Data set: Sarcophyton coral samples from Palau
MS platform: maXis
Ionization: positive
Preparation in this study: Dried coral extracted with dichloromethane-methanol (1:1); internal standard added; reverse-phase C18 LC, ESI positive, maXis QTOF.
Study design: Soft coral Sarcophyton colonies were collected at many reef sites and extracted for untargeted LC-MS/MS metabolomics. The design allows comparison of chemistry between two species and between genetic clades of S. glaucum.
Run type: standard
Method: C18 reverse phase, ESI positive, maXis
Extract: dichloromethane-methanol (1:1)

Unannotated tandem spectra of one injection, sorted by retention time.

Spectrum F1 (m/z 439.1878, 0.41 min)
ms2 <- data.frame(mz = c(221.0566, 239.0744, 267.1053, 281.1198, 283.0692, 323.1353, 391.1664, 393.2137, 405.1440, 405.1823, 407.1599, 407.1916, 409.1784, 421.1799, 423.1911, 437.1706, 437.2108, 439.1883),
  rel = c(11, 10, 11, 12, 11, 11, 11, 20, 9, 27, 16, 10, 14, 24, 15, 50, 38, 100))

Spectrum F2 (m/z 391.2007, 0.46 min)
ms2 <- data.frame(mz = c(95.0506, 131.0597, 143.0557, 149.0706, 175.0947, 179.0487, 231.0840, 245.1004, 249.0988, 251.1064, 263.1115, 351.1689, 371.1736, 373.1908, 375.1696, 375.2026, 389.1850, 391.2015),
  rel = c(4, 5, 4, 4, 4, 4, 4, 4, 5, 7, 4, 4, 5, 12, 6, 5, 30, 100))

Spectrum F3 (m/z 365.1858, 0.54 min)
ms2 <- data.frame(mz = c(95.0173, 105.0391, 121.0735, 123.0511, 131.0584, 135.0530, 145.0748, 147.0552, 149.0340, 151.0503, 153.0677, 157.0755, 159.0939, 163.0873, 165.0661, 203.0898, 363.1658, 365.1839),
  rel = c(34, 44, 45, 40, 39, 51, 70, 45, 35, 46, 35, 34, 40, 41, 38, 41, 38, 100))

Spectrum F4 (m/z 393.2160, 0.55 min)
ms2 <- data.frame(mz = c(161.0343, 165.0659, 173.0763, 193.0651, 247.1138, 249.0942, 251.1114, 263.1104, 265.1243, 266.1301, 307.1378, 333.1191, 373.1884, 375.1705, 375.2043, 377.1852, 391.2001, 393.2161),
  rel = c(2, 3, 2, 2, 2, 3, 3, 6, 8, 3, 2, 3, 3, 4, 4, 3, 41, 100))

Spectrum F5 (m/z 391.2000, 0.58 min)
ms2 <- data.frame(mz = c(97.0330, 105.0389, 107.0552, 145.0748, 175.0515, 233.1011, 241.0589, 247.1164, 251.1098, 263.1098, 265.1272, 307.1394, 333.1207, 333.1523, 373.1898, 375.2069, 389.1852, 391.1999),
  rel = c(5, 5, 6, 6, 5, 4, 4, 5, 6, 5, 13, 4, 8, 8, 12, 16, 38, 100))

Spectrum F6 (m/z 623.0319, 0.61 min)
ms2 <- data.frame(mz = c(289.9306, 331.9436, 351.9508, 353.9471, 393.9638, 395.9589, 413.9697, 415.9658, 455.9816, 457.9782, 475.9896, 477.9850, 478.9852, 540.0040, 541.0071, 558.0153, 559.0168, 623.0316),
  rel = c(6, 10, 7, 4, 17, 4, 12, 11, 16, 5, 17, 32, 4, 81, 9, 28, 4, 100))

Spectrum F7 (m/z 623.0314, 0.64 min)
ms2 <- data.frame(mz = c(289.9305, 331.9427, 351.9491, 353.9454, 393.9624, 413.9705, 415.9653, 455.9823, 457.9792, 475.9900, 477.9854, 540.0037, 541.0052, 558.0142, 623.0320),
  rel = c(5, 9, 7, 4, 18, 12, 10, 16, 5, 16, 33, 83, 8, 25, 100))

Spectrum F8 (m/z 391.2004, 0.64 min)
ms2 <- data.frame(mz = c(137.0698, 189.0652, 205.0663, 247.1124, 249.0932, 251.1098, 263.1125, 265.0893, 265.1310, 329.1627, 333.1556, 341.1989, 359.2037, 371.1734, 373.1894, 375.2010, 389.1854, 391.2003),
  rel = c(3, 4, 4, 4, 3, 3, 6, 3, 4, 3, 4, 5, 4, 4, 8, 12, 27, 100))

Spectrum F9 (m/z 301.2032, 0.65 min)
ms2 <- data.frame(mz = c(91.0218, 93.0375, 95.0164, 95.0525, 105.0393, 107.0537, 119.0579, 121.0727, 131.0579, 133.0738, 143.0589, 145.0761, 147.0900, 157.0771, 159.0926, 161.0731, 163.0858, 171.0946),
  rel = c(28, 37, 30, 28, 40, 44, 45, 37, 51, 40, 44, 100, 36, 48, 40, 40, 28, 37))

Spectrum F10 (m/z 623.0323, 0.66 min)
ms2 <- data.frame(mz = c(125.9636, 289.9299, 331.9420, 351.9502, 353.9454, 373.9570, 393.9631, 413.9707, 415.9651, 455.9822, 457.9771, 475.9894, 477.9853, 478.9852, 540.0038, 541.0070, 558.0149, 623.0319),
  rel = c(4, 5, 10, 8, 4, 4, 19, 11, 12, 16, 5, 18, 31, 4, 82, 9, 25, 100))

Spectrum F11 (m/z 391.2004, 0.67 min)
ms2 <- data.frame(mz = c(95.0528, 135.0532, 137.0690, 189.0636, 193.0627, 205.0621, 247.1140, 263.1107, 289.1289, 331.1406, 347.1766, 371.1716, 373.1931, 375.1671, 375.2041, 389.1475, 389.1867, 391.2005),
  rel = c(3, 3, 3, 3, 3, 3, 6, 8, 4, 4, 5, 5, 6, 5, 6, 6, 45, 100))

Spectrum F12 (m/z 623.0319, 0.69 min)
ms2 <- data.frame(mz = c(289.9298, 290.9140, 331.9433, 351.9518, 353.9467, 393.9630, 413.9692, 415.9658, 455.9821, 457.9797, 475.9883, 477.9846, 478.9824, 540.0033, 541.0081, 558.0143, 559.0175, 623.0317),
  rel = c(6, 3, 9, 5, 4, 17, 10, 10, 16, 4, 16, 28, 4, 75, 9, 24, 4, 100))

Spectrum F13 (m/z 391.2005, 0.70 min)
ms2 <- data.frame(mz = c(93.0361, 109.0351, 162.0416, 163.0865, 207.0811, 233.0991, 249.0940, 263.1104, 277.1263, 331.1412, 333.1551, 345.1935, 371.1701, 373.1904, 375.1640, 375.2090, 389.1852, 391.2014),
  rel = c(3, 4, 3, 3, 3, 4, 4, 6, 4, 5, 5, 3, 5, 9, 5, 4, 33, 100))

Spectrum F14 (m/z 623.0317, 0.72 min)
ms2 <- data.frame(mz = c(289.9291, 331.9446, 351.9513, 393.9628, 413.9699, 415.9656, 455.9808, 457.9802, 475.9895, 477.9851, 540.0039, 541.0074, 558.0150, 559.0160, 623.0319),
  rel = c(6, 7, 6, 17, 10, 10, 13, 5, 15, 30, 79, 11, 25, 4, 100))

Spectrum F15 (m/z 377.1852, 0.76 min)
ms2 <- data.frame(mz = c(97.0336, 109.0335, 121.0705, 147.0548, 157.0772, 165.0416, 165.0677, 169.0782, 177.0678, 181.0346, 319.1385, 331.1425, 333.1590, 339.1818, 359.1700, 375.1683, 375.2066, 377.1842),
  rel = c(8, 9, 8, 9, 8, 8, 8, 8, 12, 8, 8, 9, 9, 14, 14, 50, 96, 100))

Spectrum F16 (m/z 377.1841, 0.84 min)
ms2 <- data.frame(mz = c(91.0209, 123.0511, 135.0564, 137.0688, 143.0594, 159.0566, 161.0731, 161.1078, 163.0514, 165.0683, 207.0839, 275.1189, 277.1250, 333.1573, 339.1810, 375.1684, 375.2046, 377.1844),
  rel = c(7, 7, 8, 7, 12, 7, 8, 7, 7, 8, 8, 7, 7, 14, 9, 37, 62, 100))

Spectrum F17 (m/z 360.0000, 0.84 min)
ms2 <- data.frame(mz = c(93.0387, 97.0319, 145.0739, 152.9957, 159.0945, 163.0475, 163.0840, 173.0722, 181.0717, 189.0698, 217.1038, 239.1296, 279.0776, 317.1603, 328.1479, 341.1615, 357.1866, 358.1974),
  rel = c(49, 48, 100, 48, 62, 77, 53, 63, 52, 55, 46, 45, 49, 62, 54, 78, 64, 46))

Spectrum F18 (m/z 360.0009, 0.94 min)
ms2 <- data.frame(mz = c(133.0744, 145.0749, 147.0538, 147.0928, 149.0341, 151.0472, 159.0950, 163.0511, 189.1071, 203.0841, 207.0811, 235.0764, 275.1133, 285.1721, 285.8798, 299.1131, 299.1470, 357.1973),
  rel = c(43, 56, 55, 51, 55, 46, 49, 64, 52, 47, 64, 94, 74, 49, 55, 45, 100, 47))

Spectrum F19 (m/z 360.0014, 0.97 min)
ms2 <- data.frame(mz = c(95.0542, 96.9955, 105.0403, 123.0520, 137.0692, 143.0620, 145.0756, 147.0518, 147.0901, 149.0707, 163.0488, 165.0723, 171.0915, 219.0849, 233.0970, 357.1544, 357.1996, 358.1924),
  rel = c(63, 56, 100, 59, 74, 57, 76, 55, 64, 61, 62, 52, 59, 57, 65, 66, 91, 75))

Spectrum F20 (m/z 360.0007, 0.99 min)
ms2 <- data.frame(mz = c(109.0340, 123.0531, 123.0866, 149.0688, 151.0527, 151.0874, 157.0739, 161.0720, 163.0519, 165.0027, 165.0705, 169.0799, 171.0571, 207.1216, 215.0385, 343.1741, 345.1599, 357.1956),
  rel = c(71, 79, 76, 57, 66, 93, 60, 100, 58, 100, 64, 94, 58, 61, 71, 81, 59, 74))

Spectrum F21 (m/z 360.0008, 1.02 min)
ms2 <- data.frame(mz = c(107.0547, 112.9596, 119.0568, 137.0678, 149.0703, 151.0497, 163.0873, 165.0656, 173.0717, 185.1090, 207.0800, 233.0955, 275.1110, 301.0902, 307.1050, 317.1304, 343.1429, 357.2000),
  rel = c(70, 53, 50, 100, 56, 61, 62, 88, 54, 72, 54, 58, 56, 53, 51, 53, 82, 80))

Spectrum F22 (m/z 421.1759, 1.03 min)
ms2 <- data.frame(mz = c(163.0499, 193.0643, 263.1128, 317.1230, 323.1324, 361.1810, 373.1938, 375.1712, 375.2066, 377.1896, 387.1766, 389.1470, 389.1853, 391.1934, 403.1686, 419.1599, 419.1952, 421.1775),
  rel = c(12, 16, 17, 14, 14, 12, 12, 15, 29, 16, 15, 25, 19, 16, 16, 34, 53, 100))

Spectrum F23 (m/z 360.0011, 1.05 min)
ms2 <- data.frame(mz = c(149.0717, 157.0754, 161.0362, 161.0715, 175.0559, 190.1085, 191.0826, 201.0719, 215.1266, 222.0930, 233.0580, 233.1050, 255.1215, 283.1195, 343.1725, 345.1788, 351.1401, 357.1908),
  rel = c(49, 91, 100, 52, 71, 58, 68, 69, 48, 52, 48, 55, 52, 58, 67, 50, 48, 80))

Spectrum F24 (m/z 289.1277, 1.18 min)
ms2 <- data.frame(mz = c(84.9271, 91.0219, 93.0398, 105.0373, 107.0575, 119.0580, 123.0893, 130.9747, 141.0420, 142.0507, 151.0882, 157.0774, 159.0926, 161.0736, 161.1079, 163.0495, 183.0973, 289.1276),
  rel = c(10, 13, 12, 10, 16, 10, 14, 13, 9, 10, 11, 14, 10, 11, 13, 17, 16, 100))

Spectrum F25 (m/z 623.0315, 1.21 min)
ms2 <- data.frame(mz = c(269.9218, 289.9301, 329.9480, 331.9428, 351.9500, 353.9466, 393.9626, 395.9571, 413.9697, 415.9654, 455.9836, 457.9775, 475.9882, 477.9851, 540.0038, 541.0054, 558.0148, 623.0319),
  rel = c(4, 6, 4, 10, 7, 4, 19, 4, 12, 12, 15, 5, 19, 31, 82, 8, 29, 100))

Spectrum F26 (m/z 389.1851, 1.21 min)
ms2 <- data.frame(mz = c(105.0384, 147.0567, 161.0721, 191.0118, 237.0302, 243.1239, 247.1154, 263.1074, 289.1287, 329.1375, 331.1425, 332.1433, 341.1726, 359.1725, 371.1778, 373.1910, 387.1692, 389.1842),
  rel = c(5, 4, 4, 4, 4, 5, 6, 6, 7, 4, 23, 7, 4, 5, 5, 9, 14, 100))

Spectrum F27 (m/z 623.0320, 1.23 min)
ms2 <- data.frame(mz = c(289.9301, 291.9267, 331.9430, 333.9380, 351.9508, 393.9636, 413.9707, 415.9655, 455.9832, 457.9784, 475.9890, 477.9850, 540.0038, 541.0078, 558.0160, 623.0323),
  rel = c(5, 4, 10, 4, 7, 17, 11, 11, 13, 5, 19, 28, 80, 9, 27, 100))

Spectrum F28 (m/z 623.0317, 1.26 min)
ms2 <- data.frame(mz = c(287.9339, 289.9295, 331.9432, 333.9376, 351.9504, 353.9465, 373.9565, 393.9632, 413.9699, 415.9657, 455.9827, 457.9766, 475.9891, 477.9854, 540.0042, 541.0067, 558.0157, 623.0320),
  rel = c(4, 6, 11, 4, 8, 4, 4, 19, 12, 12, 17, 5, 17, 31, 82, 9, 26, 100))

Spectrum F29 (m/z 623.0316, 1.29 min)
ms2 <- data.frame(mz = c(289.9301, 331.9421, 351.9509, 353.9465, 373.9553, 393.9631, 413.9698, 415.9662, 455.9815, 457.9793, 475.9894, 477.9846, 478.9815, 540.0037, 541.0076, 558.0151, 559.0156, 623.0319),
  rel = c(6, 10, 7, 5, 4, 17, 11, 12, 16, 6, 17, 33, 4, 83, 9, 29, 4, 100))

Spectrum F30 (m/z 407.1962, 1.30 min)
ms2 <- data.frame(mz = c(163.0542, 165.0302, 171.0942, 219.0810, 221.0643, 223.0739, 305.1202, 307.1408, 317.1589, 319.1453, 347.1332, 361.1884, 365.1928, 375.1676, 387.1696, 389.1864, 405.1815, 407.1955),
  rel = c(8, 9, 9, 8, 9, 9, 9, 15, 9, 8, 8, 17, 10, 16, 9, 11, 90, 100))
